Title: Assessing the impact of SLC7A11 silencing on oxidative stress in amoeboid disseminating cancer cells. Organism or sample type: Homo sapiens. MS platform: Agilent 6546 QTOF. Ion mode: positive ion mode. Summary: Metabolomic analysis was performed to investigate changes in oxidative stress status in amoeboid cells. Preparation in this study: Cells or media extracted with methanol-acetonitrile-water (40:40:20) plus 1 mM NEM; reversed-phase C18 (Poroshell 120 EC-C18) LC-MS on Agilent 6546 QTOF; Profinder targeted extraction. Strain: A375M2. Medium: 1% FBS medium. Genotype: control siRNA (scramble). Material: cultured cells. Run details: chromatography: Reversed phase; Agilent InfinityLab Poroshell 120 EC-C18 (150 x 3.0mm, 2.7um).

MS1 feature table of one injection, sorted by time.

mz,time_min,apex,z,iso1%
354.860,4.71,3.7e3,-,-
198.912,4.71,3.5e3,-,-
375.907,4.73,4.1e3,-,-
114.054,4.73,2.9e3,-,-
356.882,4.73,2.8e3,-,-
228.083,4.75,6.0e3,-,-
225.084,4.76,6.9e3,-,-
119.035,4.76,4.5e3,-,-
764.776,4.76,4.4e3,-,-
313.136,4.76,4.1e3,-,-
195.073,4.76,4.1e3,-,-
222.085,4.76,3.4e3,-,-
261.094,4.76,3.3e3,-,-
296.121,4.76,3.3e3,-,-
396.260,4.76,3.1e3,-,-
255.095,4.78,5.6e3,-,-
199.941,4.78,4.1e3,-,-
166.047,4.78,4.0e3,-,-
197.090,4.78,3.9e3,-,-
170.081,4.78,3.8e3,-,-
236.886,4.78,3.6e3,-,-
242.099,4.78,3.5e3,-,-
239.100,4.78,3.4e3,-,-
110.059,4.78,3.1e3,-,-
102.091,4.80,6.3e3,-,-
594.845,4.80,3.1e3,-,-
940.753,4.80,2.6e3,-,-
786.771,4.81,4.4e3,-,-
960.963,4.81,3.0e3,-,-
462.835,4.81,2.8e3,-,-
358.887,4.81,2.8e3,-,-
830.721,4.83,3.2e3,-,-
1016.643,4.83,2.8e3,-,-
612.773,4.83,2.7e3,-,-
594.827,4.85,3.4e3,-,-
840.683,4.86,4.5e3,-,-
306.890,4.86,3.2e3,-,-
134.922,4.86,3.2e3,-,-
177.903,4.86,2.8e3,-,-
780.771,4.86,2.6e3,-,-
240.968,4.88,3.5e3,-,-
121.039,4.90,2.7e3,-,-
198.911,4.90,2.7e3,-,-
648.754,4.91,6.8e3,-,-
380.868,4.91,4.2e3,-,-
808.733,4.91,3.2e3,-,-
206.929,4.93,6.3e3,-,-
215.921,4.93,5.5e3,-,-
550.873,4.93,3.6e3,-,-
923.023,4.95,3.6e3,-,-
444.810,4.95,2.8e3,-,-
766.769,4.95,2.8e3,-,-
443.792,4.95,2.6e3,-,-
207.923,4.96,5.2e3,-,-
824.726,4.96,4.0e3,-,-
830.743,4.96,2.7e3,-,-
1000.678,4.98,3.5e3,-,-
298.882,4.98,3.1e3,-,-
302.901,4.98,3.0e3,-,-
967.061,4.98,2.8e3,-,-
181.930,5.01,4.4e3,-,-
764.792,5.01,4.2e3,-,-
612.785,5.01,4.0e3,-,-
420.859,5.01,3.5e3,-,-
1060.612,5.01,2.8e3,-,-
421.836,5.01,2.7e3,-,-
824.701,5.03,3.8e3,-,-
516.809,5.03,2.9e3,-,-
692.716,5.03,2.7e3,-,-
466.775,5.05,3.3e3,-,-
316.852,5.05,3.2e3,-,-
524.803,5.05,3.0e3,-,-
852.714,5.05,2.9e3,-,-
596.816,5.06,2.8e3,-,-
524.816,5.06,2.6e3,-,-
648.753,5.08,7.4e3,-,-
178.897,5.08,4.2e3,-,-
574.835,5.08,3.6e3,-,-
413.866,5.08,3.3e3,-,-
906.624,5.08,2.7e3,-,-
155.081,5.10,6.0e3,-,-
340.848,5.10,3.3e3,-,-
1038.619,5.10,3.0e3,-,-
956.717,5.10,2.8e3,-,-
572.865,5.11,5.5e3,-,-
616.819,5.11,3.5e3,-,-
420.839,5.11,3.3e3,-,-
358.882,5.11,3.2e3,-,-
748.819,5.11,3.0e3,-,-
225.901,5.13,4.3e3,-,-
808.746,5.13,4.0e3,-,-
742.800,5.13,2.9e3,-,-
304.874,5.15,3.2e3,-,-
1044.641,5.15,3.0e3,-,-
442.836,5.15,2.6e3,-,-
780.759,5.17,5.0e3,-,-
550.880,5.17,4.0e3,-,-
612.776,5.17,3.0e3,-,-
830.723,5.17,2.7e3,-,-
430.824,5.17,2.6e3,-,-
420.855,5.18,5.5e3,-,-
413.852,5.18,4.0e3,-,-
550.872,5.18,3.7e3,-,-
394.875,5.18,3.4e3,-,-
220.922,5.20,5.0e3,-,-
786.765,5.20,4.6e3,-,-
692.725,5.20,2.8e3,-,-
356.885,5.22,3.4e3,-,-
332.888,5.22,2.7e3,-,-
642.749,5.22,2.6e3,-,-
810.721,5.22,2.6e3,-,-
960.965,5.23,3.9e3,-,-
770.793,5.23,3.1e3,-,-
596.818,5.23,2.8e3,-,-
518.784,5.23,2.6e3,-,-
670.746,5.25,3.3e3,-,-
940.745,5.25,2.9e3,-,-
334.865,5.25,2.9e3,-,-
594.836,5.27,4.4e3,-,-
220.944,5.27,4.2e3,-,-
478.812,5.27,3.2e3,-,-
414.851,5.28,4.4e3,-,-
313.881,5.28,2.8e3,-,-
414.862,5.28,2.8e3,-,-
1022.671,5.28,2.7e3,-,-
512.779,5.30,3.2e3,-,-
978.693,5.30,3.2e3,-,-
868.674,5.32,3.2e3,-,-
198.920,5.32,3.2e3,-,-
518.795,5.33,3.5e3,-,-
432.820,5.33,3.2e3,-,-
788.742,5.33,2.9e3,-,-
396.834,5.33,2.7e3,-,-
450.822,5.35,4.2e3,-,-
416.840,5.35,2.8e3,-,-
616.819,5.37,3.3e3,-,-
396.870,5.37,3.1e3,-,-
171.112,5.37,2.8e3,-,-
634.765,5.37,2.7e3,-,-
510.830,5.38,5.6e3,-,-
984.708,5.38,2.8e3,-,-
1038.630,5.38,2.8e3,-,-
340.845,5.40,5.4e3,-,-
199.942,5.40,4.0e3,-,-
304.874,5.40,3.3e3,-,-
574.842,5.40,2.7e3,-,-
218.949,5.40,2.7e3,-,-
574.824,5.42,3.1e3,-,-
940.753,5.42,2.9e3,-,-
906.631,5.42,2.6e3,-,-
742.804,5.43,3.6e3,-,-
241.964,5.43,3.3e3,-,-
670.724,5.43,3.0e3,-,-
430.849,5.43,2.8e3,-,-
764.801,5.45,3.8e3,-,-
840.670,5.45,3.7e3,-,-
436.827,5.47,4.4e3,-,-
198.911,5.47,3.6e3,-,-
770.800,5.47,2.7e3,-,-
414.849,5.48,5.4e3,-,-
808.750,5.48,4.1e3,-,-
868.689,5.48,3.5e3,-,-
478.811,5.48,3.4e3,-,-
862.668,5.48,3.2e3,-,-
664.726,5.50,4.1e3,-,-
818.699,5.50,3.7e3,-,-
846.698,5.52,5.1e3,-,-
550.868,5.53,6.1e3,-,-
967.064,5.53,4.0e3,-,-
840.681,5.53,3.8e3,-,-
852.709,5.53,3.3e3,-,-
654.769,5.55,6.0e3,-,-
420.858,5.55,4.1e3,-,-
416.844,5.55,3.1e3,-,-
824.714,5.57,5.8e3,-,-
394.841,5.57,5.2e3,-,-
846.693,5.57,4.6e3,-,-
122.081,5.57,3.9e3,-,-
923.022,5.57,3.8e3,-,-
402.860,5.57,3.8e3,-,-
616.822,5.57,3.7e3,-,-
159.964,5.57,3.6e3,-,-
436.858,5.58,2.7e3,-,-
1000.676,5.58,2.7e3,-,-
664.719,5.60,3.9e3,-,-
550.886,5.60,2.7e3,-,-
780.771,5.60,2.7e3,-,-
802.733,5.62,5.3e3,-,-
122.054,5.62,2.9e3,-,-
280.861,5.62,2.8e3,-,-
406.853,5.63,6.4e3,-,-
199.941,5.63,5.9e3,-,-
444.800,5.63,5.5e3,-,-
786.766,5.63,5.4e3,-,-
333.852,5.63,3.5e3,-,-
177.975,5.63,3.2e3,-,-
316.853,5.63,2.8e3,-,-
405.846,5.63,2.7e3,-,-
252.872,5.65,4.4e3,-,-
830.738,5.65,3.2e3,-,-
